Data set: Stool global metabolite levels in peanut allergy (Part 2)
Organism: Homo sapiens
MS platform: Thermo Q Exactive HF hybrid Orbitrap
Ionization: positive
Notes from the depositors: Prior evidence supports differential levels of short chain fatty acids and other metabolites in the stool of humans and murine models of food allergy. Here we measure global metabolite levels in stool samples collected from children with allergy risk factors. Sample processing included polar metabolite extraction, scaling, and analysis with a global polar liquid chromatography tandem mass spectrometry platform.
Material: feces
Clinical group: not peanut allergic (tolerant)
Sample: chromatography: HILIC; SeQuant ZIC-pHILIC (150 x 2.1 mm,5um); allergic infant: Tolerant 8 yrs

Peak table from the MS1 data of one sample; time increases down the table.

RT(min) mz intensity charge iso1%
0.16 130.0868 3.5e5 1 4
0.16 69.0456 3.3e5 - -
0.16 76.0765 2.9e5 - -
0.16 70.0660 1.7e5 - -
0.16 159.1498 1.6e5 1 7
0.18 171.1496 5.4e5 1 4
0.18 151.0970 3.0e5 - -
0.18 168.1236 2.9e5 1 4
0.18 354.2863 2.1e5 - -
0.18 354.2836 2.0e5 - -
0.18 195.1235 1.6e5 - -
0.18 95.0611 1.5e5 - -
0.18 144.1026 1.4e5 - -
0.27 128.0713 2.1e5 1 7
0.27 86.0608 1.7e5 - -
0.48 163.1332 2.6e5 - -
1.30 338.3403 1.5e5 - -
1.43 338.3426 1.4e5 - -
1.45 131.1184 1.4e5 - -
1.76 168.9464 4.9e5 - -
1.76 139.0183 1.4e5 - -
2.00 132.1023 2.3e5 - -
2.15 146.9806 4.6e5 - -
2.18 338.3423 1.4e5 - -
2.52 139.0183 1.4e5 - -
2.54 234.0775 4.0e5 1 2
2.56 171.1131 6.7e5 1 3
2.56 132.1023 2.4e5 1 5
2.69 672.5550 2.4e5 1 45
2.72 155.0706 5.1e5 1 5
2.72 674.5716 1.5e5 1 54
2.74 111.0445 1.7e5 - -
2.77 101.0603 3.6e5 - -
2.77 213.1124 1.4e5 - -
2.81 366.3735 4.9e5 1 22
2.81 556.5329 4.5e5 1 32
2.81 538.5219 4.4e5 1 33
2.81 538.5175 4.1e5 1 35
2.81 570.5485 3.5e5 1 32
2.81 253.2533 2.9e5 1 19
2.81 321.2409 2.9e5 1 25
2.81 352.3195 2.6e5 1 30
2.81 634.5410 2.0e5 1 38
2.81 129.0548 1.6e5 - -
2.81 414.3789 1.5e5 - -
2.81 285.2424 1.4e5 - -
2.81 364.3590 1.4e5 - -
2.81 540.5319 1.3e5 1 42
2.83 354.3356 6.2e5 1 22
2.83 556.5285 3.5e5 1 42
2.83 570.5444 3.4e5 1 33
2.83 352.3225 3.2e5 1 24
2.83 265.2528 2.1e5 - -
2.83 313.2741 1.9e5 1 17
2.83 349.2722 1.9e5 - -
2.83 263.2370 1.8e5 - -
2.83 355.3383 1.7e5 - -
2.83 300.1985 1.5e5 2 34
2.83 399.3599 1.4e5 1 43
2.83 411.3641 1.3e5 - -
2.86 314.2697 7.2e5 1 14
2.86 413.3765 5.2e5 1 27
2.86 354.3377 5.2e5 1 27
2.86 310.3110 4.7e5 1 18
2.86 253.2521 3.9e5 1 14
2.86 386.3483 2.9e5 1 15
2.86 349.2753 2.1e5 1 30
2.86 411.3599 1.8e5 1 34
2.86 539.5207 1.6e5 - -
2.86 80.0634 1.5e5 - -
2.86 316.3863 1.4e5 - -
2.86 557.5314 1.3e5 1 31
2.90 281.2478 7.4e5 1 16
2.90 393.2844 3.9e5 1 24
2.90 308.2959 2.4e5 - -
2.90 308.2942 2.3e5 - -
2.90 302.2694 1.8e5 - -
2.90 289.2558 1.7e5 - -
2.90 350.3038 1.6e5 - -
2.90 344.2816 1.4e5 - -
2.93 259.1907 7.2e5 1 11
2.93 277.2162 2.8e5 - -
2.93 534.3485 1.8e5 - -
2.96 334.2952 7.8e5 1 11
2.96 393.2873 3.9e5 1 23
2.96 267.1229 3.1e5 1 17
2.96 255.2325 2.2e5 - -
2.96 293.2111 2.2e5 - -
2.96 282.2787 2.2e5 - -
2.96 290.2683 2.0e5 - -
2.96 328.2473 2.0e5 1 34
2.96 307.2172 1.9e5 - -
2.96 534.3452 1.8e5 - -
2.96 367.2861 1.7e5 - -
2.96 276.2170 1.5e5 - -
2.96 286.2389 1.4e5 - -
2.99 272.2012 6.4e5 1 19
2.99 315.2535 5.3e5 - -
2.99 177.0551 4.5e5 - -
2.99 331.2179 3.0e5 1 27
